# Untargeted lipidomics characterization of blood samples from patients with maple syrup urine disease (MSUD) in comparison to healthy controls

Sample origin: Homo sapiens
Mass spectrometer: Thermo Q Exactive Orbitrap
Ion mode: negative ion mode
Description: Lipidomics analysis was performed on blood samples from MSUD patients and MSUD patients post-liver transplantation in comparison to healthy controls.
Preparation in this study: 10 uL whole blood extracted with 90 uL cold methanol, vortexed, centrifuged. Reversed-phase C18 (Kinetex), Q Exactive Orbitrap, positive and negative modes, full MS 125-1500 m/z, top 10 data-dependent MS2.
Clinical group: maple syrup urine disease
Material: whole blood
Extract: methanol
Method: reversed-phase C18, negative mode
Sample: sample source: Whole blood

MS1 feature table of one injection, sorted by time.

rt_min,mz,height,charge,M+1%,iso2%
0.39,132.0554,1.0e5,-,-,-
0.39,197.0925,1.0e5,-,-,-
0.39,167.0816,9.6e4,-,-,-
0.39,162.0663,5.9e4,-,-,-
0.39,204.1137,5.7e4,-,-,-
0.39,329.1759,4.1e4,-,-,-
0.39,331.1916,4.1e4,-,-,-
0.39,222.1245,4.1e4,-,-,-
0.39,134.0347,4.1e4,-,-,-
0.39,197.1289,4.0e4,-,-,-
0.39,188.0822,4.0e4,-,-,-
0.39,236.1039,3.8e4,-,-,-
0.39,180.0770,3.5e4,-,-,-
0.39,234.1246,3.5e4,-,-,-
0.39,243.1246,3.0e4,-,-,-
0.39,275.1513,2.8e4,-,-,-
0.39,235.1198,2.6e4,-,-,-
0.39,239.1400,2.6e4,-,-,-
0.39,146.0811,2.6e4,-,-,-
0.39,177.1024,2.3e4,-,-,-
0.39,252.1355,2.2e4,-,-,-
0.40,478.1985,1.3e5,-,-,-
0.40,421.2235,1.2e5,1,25,-
0.40,140.0705,8.5e4,-,-,-
0.40,155.0815,7.9e4,-,-,-
0.40,151.0502,7.7e4,-,-,-
0.40,179.0817,4.6e4,-,-,-
0.40,195.1132,4.5e4,-,-,-
0.40,152.0818,3.7e4,-,-,-
0.40,141.0657,3.4e4,-,-,-
0.40,211.1447,3.2e4,-,-,-
0.40,173.0822,3.0e4,-,-,-
0.40,348.9982,2.8e4,-,-,-
0.40,514.2848,2.5e4,-,-,-
0.40,287.1507,2.3e4,-,-,-
0.40,152.0706,2.3e4,-,-,-
0.40,140.0817,2.1e4,-,-,-
0.40,247.1199,2.0e4,-,-,-
0.40,198.1129,2.0e4,-,-,-
0.40,199.1082,2.0e4,-,-,-
0.41,299.1402,3.6e4,-,-,-
0.41,137.0344,2.6e4,-,-,-
0.41,237.1243,2.1e4,-,-,-
0.41,154.0499,2.0e4,-,-,-
0.41,249.1357,1.8e4,-,-,-
0.42,427.2158,3.2e4,-,-,-
0.42,467.1513,2.8e4,-,-,-
0.42,156.0656,2.8e4,-,-,-
0.42,475.2551,2.6e4,-,-,-
0.42,315.1354,2.3e4,-,-,-
0.42,451.2341,2.2e4,-,-,-
0.42,301.0003,1.8e4,-,-,-
0.42,227.0146,1.6e4,-,-,-
0.42,339.1453,1.4e4,-,-,-
0.42,271.1090,1.1e5,1,17,-
0.42,144.0655,6.2e4,-,-,-
0.42,126.0547,3.9e4,-,-,-
0.42,207.1134,3.8e4,-,-,-
0.42,343.1302,2.8e4,-,-,-
0.42,182.0815,2.5e4,-,-,-
0.42,146.1005,2.3e4,-,-,-
0.42,128.0340,2.0e4,-,-,-
0.42,627.3753,1.9e4,-,-,-
0.42,195.0769,1.7e4,-,-,-
0.43,162.0550,1.5e5,-,-,-
0.43,253.0983,4.9e4,-,-,-
0.43,142.0498,2.2e4,-,-,-
0.43,407.2077,1.8e4,-,-,-
0.43,181.0710,1.7e4,-,-,-
0.43,581.2404,1.4e4,-,-,-
0.43,201.0157,1.3e4,-,-,-
0.44,211.1335,3.1e4,-,-,-
0.44,354.0616,2.1e4,-,-,-
0.44,149.0597,1.9e4,-,-,-
0.44,245.1402,1.5e4,-,-,-
0.44,167.1068,8.0e4,-,-,-
0.44,351.2179,5.7e4,-,-,-
0.44,248.0800,4.9e4,2,25,-
0.44,333.2075,4.5e4,-,-,-
0.44,455.2475,2.9e4,-,-,-
0.44,176.9801,2.9e4,-,-,-
0.44,234.0642,2.5e4,-,-,-
0.44,161.0710,2.1e4,-,-,-
0.44,611.2514,1.9e4,-,-,-
0.44,285.9895,1.6e4,-,-,-
0.44,285.2073,1.5e4,-,-,-
0.44,224.0855,1.4e4,-,-,-
0.44,251.1150,1.4e4,-,-,-
0.45,397.2056,9.0e4,1,29,-
0.45,352.9970,1.1e4,-,-,-
0.46,171.1130,2.2e4,-,-,-
0.46,182.1178,1.4e4,-,-,-
0.46,245.1505,1.3e4,-,-,-
0.47,371.1903,4.6e4,-,-,-
0.47,269.0879,3.1e4,-,-,-
0.47,166.0500,1.1e4,-,-,-
0.47,156.0557,1.0e4,-,-,-
0.47,251.1513,1.0e4,-,-,-
0.47,158.0812,2.1e4,-,-,-
0.47,157.0346,2.0e4,-,-,-
